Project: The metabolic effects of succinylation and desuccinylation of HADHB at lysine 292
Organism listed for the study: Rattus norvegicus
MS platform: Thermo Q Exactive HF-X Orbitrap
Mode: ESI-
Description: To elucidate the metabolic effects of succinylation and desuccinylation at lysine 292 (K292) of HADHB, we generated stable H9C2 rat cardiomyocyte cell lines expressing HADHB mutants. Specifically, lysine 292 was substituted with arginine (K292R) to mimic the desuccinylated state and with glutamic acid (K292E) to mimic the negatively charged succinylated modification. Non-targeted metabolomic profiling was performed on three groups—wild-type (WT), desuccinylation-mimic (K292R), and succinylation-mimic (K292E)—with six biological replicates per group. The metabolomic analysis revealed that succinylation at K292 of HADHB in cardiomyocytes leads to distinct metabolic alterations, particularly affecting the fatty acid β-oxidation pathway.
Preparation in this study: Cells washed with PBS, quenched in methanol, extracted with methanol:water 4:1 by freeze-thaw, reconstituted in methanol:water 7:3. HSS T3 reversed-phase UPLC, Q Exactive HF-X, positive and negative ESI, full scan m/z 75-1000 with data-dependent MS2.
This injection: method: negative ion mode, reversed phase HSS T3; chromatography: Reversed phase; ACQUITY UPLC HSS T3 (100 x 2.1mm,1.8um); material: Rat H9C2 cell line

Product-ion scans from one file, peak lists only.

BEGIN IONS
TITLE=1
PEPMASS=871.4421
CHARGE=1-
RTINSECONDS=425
301.022 10
281.247 15
196.892 27
180.900 16
179.892 20
178.884 10
152.995 49
116.927 20
99.925 11
78.958 100
END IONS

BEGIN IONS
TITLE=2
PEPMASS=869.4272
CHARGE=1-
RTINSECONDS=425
281.246 13
279.232 28
196.895 23
180.899 11
179.892 25
152.994 41
116.927 23
115.919 19
78.958 100
61.987 15
END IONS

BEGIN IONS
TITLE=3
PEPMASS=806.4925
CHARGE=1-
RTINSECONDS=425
301.022 9
297.152 23
283.265 16
281.247 13
265.147 9
255.232 78
241.011 11
152.994 58
78.958 100
61.987 12
END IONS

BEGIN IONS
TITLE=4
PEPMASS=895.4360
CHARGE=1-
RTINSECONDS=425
301.016 21
297.152 21
283.262 16
281.246 14
241.012 18
196.896 24
179.892 17
152.994 41
116.927 25
78.958 100
END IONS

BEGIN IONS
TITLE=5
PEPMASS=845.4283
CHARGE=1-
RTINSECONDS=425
473.286 12
281.246 15
279.232 14
255.231 23
196.895 19
179.892 19
152.994 36
116.927 20
115.920 14
78.958 100
END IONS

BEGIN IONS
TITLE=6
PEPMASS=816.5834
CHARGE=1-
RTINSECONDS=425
303.232 25
301.022 14
295.225 10
281.248 25
279.233 100
255.233 42
152.995 32
116.927 78
78.958 50
59.013 23
END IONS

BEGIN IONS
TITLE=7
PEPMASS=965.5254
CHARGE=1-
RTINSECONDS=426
301.022 17
297.152 18
283.267 18
265.146 35
241.011 32
196.895 21
179.892 24
152.994 40
96.959 22
78.958 100
END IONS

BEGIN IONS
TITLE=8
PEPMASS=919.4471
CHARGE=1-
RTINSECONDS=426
485.282 17
297.153 28
283.262 14
241.012 13
196.893 21
179.890 16
152.995 48
116.927 17
96.968 12
78.958 100
END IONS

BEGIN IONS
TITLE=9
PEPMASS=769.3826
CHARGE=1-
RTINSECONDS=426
303.232 8
283.263 4
281.247 4
280.237 9
279.232 100
255.232 7
241.012 3
152.995 16
96.968 4
78.958 27
END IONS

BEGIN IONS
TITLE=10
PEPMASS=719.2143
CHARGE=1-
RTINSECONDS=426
255.233 14
253.218 11
196.893 25
180.900 16
179.890 16
178.884 10
152.995 34
116.927 23
115.920 10
78.958 100
END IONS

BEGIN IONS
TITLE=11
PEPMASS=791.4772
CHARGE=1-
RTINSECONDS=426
297.154 12
281.246 8
279.231 21
255.233 14
253.217 24
152.994 26
116.927 100
78.958 58
61.987 8
59.013 8
END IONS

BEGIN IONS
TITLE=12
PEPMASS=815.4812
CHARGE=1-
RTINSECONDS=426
303.232 31
281.246 38
279.232 82
277.219 35
255.233 55
152.995 59
114.933 26
78.958 100
61.987 27
59.013 38
END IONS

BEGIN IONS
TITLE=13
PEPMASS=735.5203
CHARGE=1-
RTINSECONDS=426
685.532 7
297.152 7
283.262 4
255.232 4
226.997 3
168.043 25
152.994 8
96.968 6
78.958 100
61.987 13
END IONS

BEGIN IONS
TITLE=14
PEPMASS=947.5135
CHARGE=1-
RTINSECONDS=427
311.167 22
300.999 14
297.152 14
283.263 30
241.012 52
152.994 42
116.927 17
96.968 13
96.959 18
78.958 100
END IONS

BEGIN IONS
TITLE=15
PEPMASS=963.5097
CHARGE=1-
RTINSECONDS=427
311.167 25
301.005 12
297.152 28
283.264 32
265.147 14
241.012 43
152.995 30
96.968 20
96.959 14
78.958 100
END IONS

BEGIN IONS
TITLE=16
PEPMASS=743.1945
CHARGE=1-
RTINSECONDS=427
281.245 29
279.232 100
255.232 43
253.217 35
223.029 30
163.060 20
152.995 47
96.959 14
78.958 57
59.013 76
END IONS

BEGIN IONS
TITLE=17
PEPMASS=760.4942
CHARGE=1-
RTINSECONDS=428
686.536 7
685.536 10
325.182 5
281.246 7
255.232 8
253.218 12
168.042 44
152.994 10
78.958 100
59.013 6
END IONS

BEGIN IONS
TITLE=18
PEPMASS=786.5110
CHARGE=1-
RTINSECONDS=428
282.252 13
281.246 88
279.232 36
265.147 21
152.994 53
140.011 12
96.959 19
79.956 11
78.958 100
61.987 20
END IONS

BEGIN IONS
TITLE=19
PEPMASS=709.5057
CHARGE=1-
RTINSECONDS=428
659.511 18
311.167 16
300.999 9
223.029 7
168.042 50
152.994 17
116.927 6
109.065 8
78.958 100
61.988 9
END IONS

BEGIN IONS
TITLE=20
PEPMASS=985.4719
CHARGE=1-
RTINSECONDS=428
473.286 15
311.168 100
297.153 72
283.262 14
196.893 18
179.890 14
152.995 13
116.927 23
96.959 12
78.958 71
END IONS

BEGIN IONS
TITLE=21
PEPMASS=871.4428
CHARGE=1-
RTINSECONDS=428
311.167 27
281.246 14
196.893 29
180.899 15
179.893 24
152.994 54
116.927 18
115.920 12
78.958 100
61.987 12
END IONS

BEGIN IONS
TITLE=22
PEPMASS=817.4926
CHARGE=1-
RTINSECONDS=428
311.167 7
303.232 6
281.246 13
280.237 7
279.232 46
255.233 13
152.995 14
116.927 100
78.958 22
59.013 7
END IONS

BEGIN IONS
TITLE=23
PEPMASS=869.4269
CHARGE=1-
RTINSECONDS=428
311.166 16
279.232 24
196.896 15
179.893 20
152.995 32
116.927 20
115.919 16
99.925 11
78.958 100
61.987 17
END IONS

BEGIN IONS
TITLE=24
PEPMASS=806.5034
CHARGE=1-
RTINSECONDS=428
311.168 27
301.016 11
297.152 14
283.264 14
281.246 11
255.232 61
152.995 44
96.968 11
78.958 100
61.987 21
END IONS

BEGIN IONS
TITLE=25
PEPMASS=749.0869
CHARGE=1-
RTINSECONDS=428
311.168 20
282.251 17
281.246 22
255.232 15
226.997 18
223.029 11
152.994 15
96.968 12
78.958 100
61.987 15
END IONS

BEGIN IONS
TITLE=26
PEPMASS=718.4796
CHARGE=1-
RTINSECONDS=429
281.246 10
255.231 14
253.217 15
196.893 20
180.899 16
179.892 11
152.994 24
116.927 14
78.958 100
61.987 10
END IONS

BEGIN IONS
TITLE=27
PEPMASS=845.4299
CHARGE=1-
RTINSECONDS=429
311.167 18
281.246 13
279.232 13
255.232 20
179.892 19
152.994 30
116.927 18
115.920 15
78.958 100
61.987 16
END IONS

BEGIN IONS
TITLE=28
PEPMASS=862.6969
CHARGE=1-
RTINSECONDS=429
326.186 9
325.183 100
311.168 7
284.270 5
283.263 10
281.249 8
279.233 7
241.012 8
152.995 12
78.958 22
END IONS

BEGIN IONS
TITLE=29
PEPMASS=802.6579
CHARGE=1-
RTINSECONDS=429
301.011 6
284.974 6
283.262 5
281.246 10
266.151 5
265.147 100
223.026 6
152.995 20
96.959 41
78.958 24
END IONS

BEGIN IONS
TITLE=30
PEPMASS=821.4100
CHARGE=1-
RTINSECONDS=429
329.246 13
311.166 19
283.265 19
282.251 40
281.246 100
279.231 17
241.011 16
152.994 29
78.958 51
61.987 12
END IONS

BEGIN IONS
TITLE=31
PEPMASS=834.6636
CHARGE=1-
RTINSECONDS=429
311.167 10
297.152 100
283.263 75
281.247 10
279.231 9
255.232 16
241.012 12
152.995 54
96.968 9
78.958 51
END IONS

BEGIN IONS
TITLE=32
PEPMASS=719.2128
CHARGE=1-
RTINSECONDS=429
255.233 12
253.217 13
196.893 33
180.899 24
179.890 21
152.995 30
116.927 27
115.919 15
99.925 14
78.958 100
END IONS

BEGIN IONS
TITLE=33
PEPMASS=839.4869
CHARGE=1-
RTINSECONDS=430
327.232 10
311.167 31
301.218 16
301.011 14
283.262 10
226.997 13
152.995 34
96.969 12
78.958 100
59.013 10
END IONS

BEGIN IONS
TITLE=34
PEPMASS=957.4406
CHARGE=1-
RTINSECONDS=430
311.167 39
301.033 13
255.232 21
196.895 31
180.898 23
179.893 34
152.995 21
116.927 47
99.925 14
78.958 100
END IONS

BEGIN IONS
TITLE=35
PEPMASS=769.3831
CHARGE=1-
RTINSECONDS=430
303.232 8
283.263 4
280.236 9
279.232 100
255.233 6
241.012 3
171.005 3
152.995 15
96.968 3
78.958 22
END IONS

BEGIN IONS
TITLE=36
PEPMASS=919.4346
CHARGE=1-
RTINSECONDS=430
382.325 10
381.324 89
380.319 100
379.318 38
311.168 7
241.011 7
196.895 7
179.892 6
152.994 13
78.958 32
END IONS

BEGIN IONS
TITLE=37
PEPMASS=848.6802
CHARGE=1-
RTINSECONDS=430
312.171 8
311.167 100
183.012 6
END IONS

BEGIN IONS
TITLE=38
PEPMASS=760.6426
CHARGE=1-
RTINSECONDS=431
381.324 11
380.319 89
379.318 100
END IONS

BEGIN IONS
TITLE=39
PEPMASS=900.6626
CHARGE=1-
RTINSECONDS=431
506.324 14
380.317 20
379.317 58
311.167 25
283.262 15
281.246 100
152.995 24
116.927 17
96.968 15
78.958 74
END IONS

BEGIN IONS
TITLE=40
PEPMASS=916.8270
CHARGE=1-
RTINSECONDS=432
536.499 4
380.319 27
379.318 100
311.167 5
280.262 4
78.958 6
END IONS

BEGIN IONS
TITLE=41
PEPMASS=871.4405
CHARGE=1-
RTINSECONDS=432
311.168 46
281.246 16
196.893 30
180.899 12
179.890 21
178.884 12
152.995 55
116.927 20
115.920 14
78.958 100
END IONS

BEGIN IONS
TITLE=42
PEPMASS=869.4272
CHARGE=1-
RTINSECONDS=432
311.168 47
301.005 15
279.232 23
196.893 21
179.890 29
152.995 45
116.927 31
115.920 21
78.958 100
61.987 14
END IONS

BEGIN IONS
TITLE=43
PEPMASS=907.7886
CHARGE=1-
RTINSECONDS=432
473.286 31
311.167 85
283.262 26
281.246 28
241.013 43
152.995 50
116.927 23
96.968 23
96.959 33
78.958 100
END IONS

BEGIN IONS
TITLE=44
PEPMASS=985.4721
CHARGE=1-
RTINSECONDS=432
325.184 5
312.171 19
311.167 100
309.173 5
196.893 5
183.012 10
180.899 5
179.892 8
116.927 9
78.958 17
END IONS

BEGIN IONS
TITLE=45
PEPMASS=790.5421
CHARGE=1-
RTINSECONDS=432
311.168 53
283.266 28
279.232 20
255.232 17
253.218 28
152.995 44
116.927 73
96.959 21
78.958 100
59.013 20
END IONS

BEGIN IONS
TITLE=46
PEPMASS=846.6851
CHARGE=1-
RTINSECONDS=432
325.182 7
311.168 19
310.179 6
309.174 100
255.232 3
152.995 7
116.927 4
115.920 3
96.959 25
78.958 20
END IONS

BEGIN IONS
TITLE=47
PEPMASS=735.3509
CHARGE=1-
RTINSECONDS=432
685.530 9
311.167 6
227.203 5
226.997 4
168.043 19
152.995 11
135.080 15
96.968 6
78.958 100
61.987 21
END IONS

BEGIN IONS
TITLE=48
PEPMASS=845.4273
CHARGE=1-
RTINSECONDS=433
311.168 35
309.175 36
196.893 16
179.890 15
152.995 29
116.928 20
96.959 19
80.964 26
78.958 100
61.987 14
END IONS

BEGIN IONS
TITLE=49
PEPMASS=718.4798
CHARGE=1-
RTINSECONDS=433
325.184 22
311.167 18
255.232 13
253.218 15
196.896 14
180.899 12
152.995 31
116.927 13
96.959 11
78.958 100
END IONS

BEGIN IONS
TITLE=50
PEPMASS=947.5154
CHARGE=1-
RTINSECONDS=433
325.182 19
311.168 64
301.005 27
283.261 34
241.011 53
152.995 43
116.927 18
96.969 16
96.959 15
78.958 100
END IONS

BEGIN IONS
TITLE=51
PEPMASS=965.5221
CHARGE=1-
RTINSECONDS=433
311.167 49
301.016 16
283.263 27
265.147 28
241.011 33
196.893 18
179.893 29
152.994 40
96.959 24
78.958 100
END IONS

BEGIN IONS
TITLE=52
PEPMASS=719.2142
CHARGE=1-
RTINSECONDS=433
325.183 16
311.168 18
301.218 11
255.232 16
253.217 18
196.893 18
180.900 12
152.995 25
116.927 12
78.958 100
END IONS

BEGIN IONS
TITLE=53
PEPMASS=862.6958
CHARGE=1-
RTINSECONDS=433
379.318 80
378.313 4
326.186 8
325.182 100
311.167 5
283.262 4
197.025 3
78.958 8
END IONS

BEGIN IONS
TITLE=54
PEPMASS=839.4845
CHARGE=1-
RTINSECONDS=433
312.171 12
311.168 52
301.218 15
301.027 9
226.997 13
152.994 22
96.969 20
78.958 100
61.987 10
59.013 9
END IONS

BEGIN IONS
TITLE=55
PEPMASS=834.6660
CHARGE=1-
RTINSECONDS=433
311.167 31
297.238 12
297.152 100
283.263 40
279.233 8
255.233 10
241.012 8
183.012 9
152.995 31
78.958 37
END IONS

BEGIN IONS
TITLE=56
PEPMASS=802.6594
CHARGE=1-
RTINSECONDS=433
311.166 8
284.974 3
281.246 5
266.150 5
265.146 100
223.026 3
152.994 11
96.959 46
78.958 15
61.988 3
END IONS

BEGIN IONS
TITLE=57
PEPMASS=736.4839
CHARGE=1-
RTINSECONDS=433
311.168 11
303.231 7
255.233 9
253.218 10
168.043 23
152.995 7
135.079 10
96.968 9
78.958 100
61.987 29
END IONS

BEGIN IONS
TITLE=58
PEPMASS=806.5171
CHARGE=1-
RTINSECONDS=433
325.182 12
312.174 16
311.167 76
283.264 20
281.246 9
255.232 41
152.995 39
96.959 15
78.958 100
61.987 36
END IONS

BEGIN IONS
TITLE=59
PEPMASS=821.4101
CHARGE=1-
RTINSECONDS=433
329.247 13
311.168 30
283.265 17
282.252 33
281.247 100
279.232 19
241.013 11
152.995 30
78.958 50
61.987 12
END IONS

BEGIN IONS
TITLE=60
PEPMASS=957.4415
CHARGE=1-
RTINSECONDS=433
473.286 82
311.167 62
301.016 31
183.012 13
180.899 13
179.892 19
152.995 18
116.927 32
96.959 18
78.958 100
END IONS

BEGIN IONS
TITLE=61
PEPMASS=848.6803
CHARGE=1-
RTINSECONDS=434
312.171 7
311.167 100
183.012 5
END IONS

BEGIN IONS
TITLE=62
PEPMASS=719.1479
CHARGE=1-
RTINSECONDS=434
325.182 20
311.167 26
255.231 15
253.217 19
196.893 11
152.995 24
116.927 11
96.959 13
78.958 100
61.987 12
END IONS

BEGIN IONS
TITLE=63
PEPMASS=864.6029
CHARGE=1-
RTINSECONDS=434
381.325 12
380.319 100
379.318 81
327.181 8
326.186 26
325.182 45
311.166 5
152.995 4
78.958 6
END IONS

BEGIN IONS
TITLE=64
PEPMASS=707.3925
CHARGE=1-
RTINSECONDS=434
395.245 43
325.182 15
312.171 14
311.168 100
277.180 18
221.154 31
152.995 18
96.959 15
78.958 48
59.013 64
END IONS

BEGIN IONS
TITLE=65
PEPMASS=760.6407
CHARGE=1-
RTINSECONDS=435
381.323 10
380.319 91
379.318 100
325.182 19
311.168 16
281.247 9
253.217 21
168.043 13
152.994 10
78.958 43
END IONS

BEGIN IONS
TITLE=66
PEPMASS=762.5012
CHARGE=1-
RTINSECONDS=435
381.324 36
380.319 79
379.317 32
311.167 36
255.233 17
253.217 12
226.996 14
152.995 22
78.958 100
61.987 56
END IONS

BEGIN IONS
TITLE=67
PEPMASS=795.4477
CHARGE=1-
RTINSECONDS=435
312.172 11
311.167 100
305.249 6
303.232 23
281.246 48
279.231 10
255.233 5
183.012 10
152.994 13
78.958 23
END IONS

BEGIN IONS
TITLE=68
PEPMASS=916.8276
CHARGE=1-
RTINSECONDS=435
485.284 8
380.320 30
379.318 100
311.167 15
280.262 5
277.179 6
152.994 5
116.927 4
96.968 5
78.958 18
END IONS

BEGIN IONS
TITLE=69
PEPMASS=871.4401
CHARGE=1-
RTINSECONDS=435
325.182 17
311.168 100
301.016 18
196.893 26
180.899 14
179.892 18
152.994 47
116.927 18
78.958 88
61.987 14
END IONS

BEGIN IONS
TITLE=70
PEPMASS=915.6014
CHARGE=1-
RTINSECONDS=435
607.399 15
389.233 30
379.318 80
311.167 43
277.180 84
205.158 20
116.927 14
96.968 19
83.013 28
78.958 100
END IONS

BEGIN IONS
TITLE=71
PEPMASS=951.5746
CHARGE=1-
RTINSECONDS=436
607.399 28
389.231 38
311.168 75
301.027 34
277.180 100
205.158 23
152.995 30
96.959 27
83.013 26
78.958 69
END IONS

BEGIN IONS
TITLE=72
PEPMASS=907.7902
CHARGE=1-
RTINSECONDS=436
473.286 39
311.166 88
301.011 35
281.246 20
241.012 22
152.995 35
96.968 25
96.959 40
79.956 20
78.958 100
END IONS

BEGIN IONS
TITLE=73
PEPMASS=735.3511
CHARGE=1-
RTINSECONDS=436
685.528 9
325.182 4
311.168 7
226.996 5
168.042 19
152.995 8
135.080 15
96.968 9
78.958 100
61.987 12
END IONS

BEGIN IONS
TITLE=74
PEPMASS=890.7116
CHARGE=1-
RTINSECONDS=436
354.205 7
353.198 100
325.184 7
311.169 12
301.016 5
283.262 4
152.995 6
116.927 5
96.959 35
78.958 18
END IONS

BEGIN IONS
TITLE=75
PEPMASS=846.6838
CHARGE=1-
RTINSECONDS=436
325.182 18
311.167 26
309.174 100
301.016 7
255.232 6
152.994 13
116.927 7
96.959 28
80.964 6
78.958 30
END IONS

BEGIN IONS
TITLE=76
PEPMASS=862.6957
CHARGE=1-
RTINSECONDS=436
379.318 9
326.186 8
325.182 100
183.012 5
78.958 3
END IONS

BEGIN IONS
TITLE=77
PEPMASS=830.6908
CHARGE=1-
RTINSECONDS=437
294.183 7
293.178 100
152.994 3
96.959 38
78.958 7
END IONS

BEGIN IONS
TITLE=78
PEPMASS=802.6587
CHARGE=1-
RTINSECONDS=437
311.168 5
281.246 4
266.151 6
265.147 100
152.995 6
96.968 6
96.959 39
80.964 3
78.958 12
END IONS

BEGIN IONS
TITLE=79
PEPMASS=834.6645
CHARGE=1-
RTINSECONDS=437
311.167 32
297.244 17
297.151 100
283.262 37
281.246 8
279.231 7
255.231 10
183.012 7
152.994 26
78.958 28
END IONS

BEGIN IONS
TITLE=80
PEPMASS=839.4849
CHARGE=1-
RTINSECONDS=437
325.182 11
311.167 29
301.218 23
226.997 12
223.029 10
152.995 14
96.968 13
96.959 10
78.958 100
61.987 15
END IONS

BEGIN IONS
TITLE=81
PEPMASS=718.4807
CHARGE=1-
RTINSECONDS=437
325.181 43
311.168 23
301.033 13
255.232 17
253.217 11
152.995 14
96.959 19
78.958 100
61.987 9
59.013 12
END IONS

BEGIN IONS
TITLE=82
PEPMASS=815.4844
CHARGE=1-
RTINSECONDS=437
311.167 43
293.178 53
279.232 35
277.219 31
277.184 30
255.232 31
152.995 54
96.958 49
78.957 100
61.987 31
END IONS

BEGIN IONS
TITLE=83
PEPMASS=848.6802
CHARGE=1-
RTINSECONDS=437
312.171 8
311.167 100
183.012 5
END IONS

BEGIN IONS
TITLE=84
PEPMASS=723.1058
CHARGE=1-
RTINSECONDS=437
325.183 34
311.168 51
301.027 18
297.047 36
223.026 100
152.995 20
149.009 19
96.959 18
91.021 20
78.958 51
END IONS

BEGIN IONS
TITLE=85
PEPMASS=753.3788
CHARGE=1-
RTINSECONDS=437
283.262 19
241.011 21
215.197 19
153.054 12
152.995 27
109.065 64
96.968 21
96.959 11
78.958 100
61.987 26
END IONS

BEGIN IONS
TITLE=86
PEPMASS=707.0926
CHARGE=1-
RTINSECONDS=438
325.183 79
311.168 79
300.999 21
297.152 17
293.178 39
152.995 51
96.959 53
78.958 100
61.987 19
59.013 17
END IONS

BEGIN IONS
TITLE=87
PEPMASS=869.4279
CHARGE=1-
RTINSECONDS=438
325.182 57
311.166 32
301.011 17
279.232 23
196.896 16
152.994 33
116.927 28
96.959 18
78.958 100
61.987 24
END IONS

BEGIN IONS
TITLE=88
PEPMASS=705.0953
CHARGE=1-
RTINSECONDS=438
325.182 45
312.171 14
311.168 100
301.011 16
293.178 31
152.995 24
96.959 43
79.956 14
78.958 67
61.987 17
END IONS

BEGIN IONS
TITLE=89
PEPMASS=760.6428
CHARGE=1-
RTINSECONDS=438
686.533 6
381.326 11
380.319 90
379.317 100
326.188 9
325.182 37
253.218 11
168.043 15
152.994 8
78.958 42
END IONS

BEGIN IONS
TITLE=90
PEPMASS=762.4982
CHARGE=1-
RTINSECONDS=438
381.325 61
380.319 95
379.311 39
325.182 24
311.167 13
301.016 14
253.217 11
152.995 18
78.958 100
61.987 69
END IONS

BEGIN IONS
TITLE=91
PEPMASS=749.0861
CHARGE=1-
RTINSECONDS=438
311.169 13
282.252 13
281.247 17
255.232 10
226.997 15
223.029 15
152.994 11
96.968 9
78.958 100
61.987 34
END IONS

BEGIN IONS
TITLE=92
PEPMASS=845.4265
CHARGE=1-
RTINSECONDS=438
325.182 49
311.167 21
293.178 22
255.232 17
152.994 33
116.927 36
96.959 25
80.964 23
78.958 100
61.987 23
END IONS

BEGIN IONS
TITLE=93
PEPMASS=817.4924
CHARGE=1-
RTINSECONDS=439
303.232 7
301.022 7
293.178 12
279.232 31
255.232 7
152.995 10
116.927 100
96.958 11
78.958 15
59.013 9
END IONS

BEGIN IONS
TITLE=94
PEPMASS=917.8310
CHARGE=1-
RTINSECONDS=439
485.280 20
381.327 13
380.319 100
379.318 85
325.182 11
311.168 16
301.022 7
152.995 8
96.968 11
78.958 31
END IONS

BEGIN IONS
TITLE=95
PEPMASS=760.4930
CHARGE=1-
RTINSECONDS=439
381.322 10
380.319 64
379.317 100
326.185 6
325.182 33
281.251 5
253.217 10
168.042 24
152.994 6
78.958 52
END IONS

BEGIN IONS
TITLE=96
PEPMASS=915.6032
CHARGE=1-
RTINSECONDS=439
389.231 29
379.316 51
325.182 29
311.167 22
277.179 69
205.158 24
116.927 27
96.968 26
83.013 22
78.958 100
END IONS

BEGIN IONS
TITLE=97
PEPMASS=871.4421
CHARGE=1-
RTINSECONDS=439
325.180 39
311.167 19
301.022 21
196.893 27
179.892 19
152.994 54
116.928 24
96.959 17
80.964 18
78.958 100
END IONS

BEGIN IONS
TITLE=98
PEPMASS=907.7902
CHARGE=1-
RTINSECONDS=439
473.286 41
325.182 79
311.167 47
301.022 45
293.178 39
283.267 21
152.995 27
96.968 27
96.959 49
78.958 100
END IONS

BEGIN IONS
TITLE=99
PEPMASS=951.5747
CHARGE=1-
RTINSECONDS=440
325.182 100
311.167 35
301.033 35
283.267 25
277.180 48
241.012 39
152.995 29
96.968 29
96.959 56
78.958 98
END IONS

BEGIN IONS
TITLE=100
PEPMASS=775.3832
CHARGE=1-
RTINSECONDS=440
325.183 31
311.167 17
293.178 19
283.257 16
282.252 88
281.247 100
152.995 40
96.959 40
78.958 49
59.013 15
END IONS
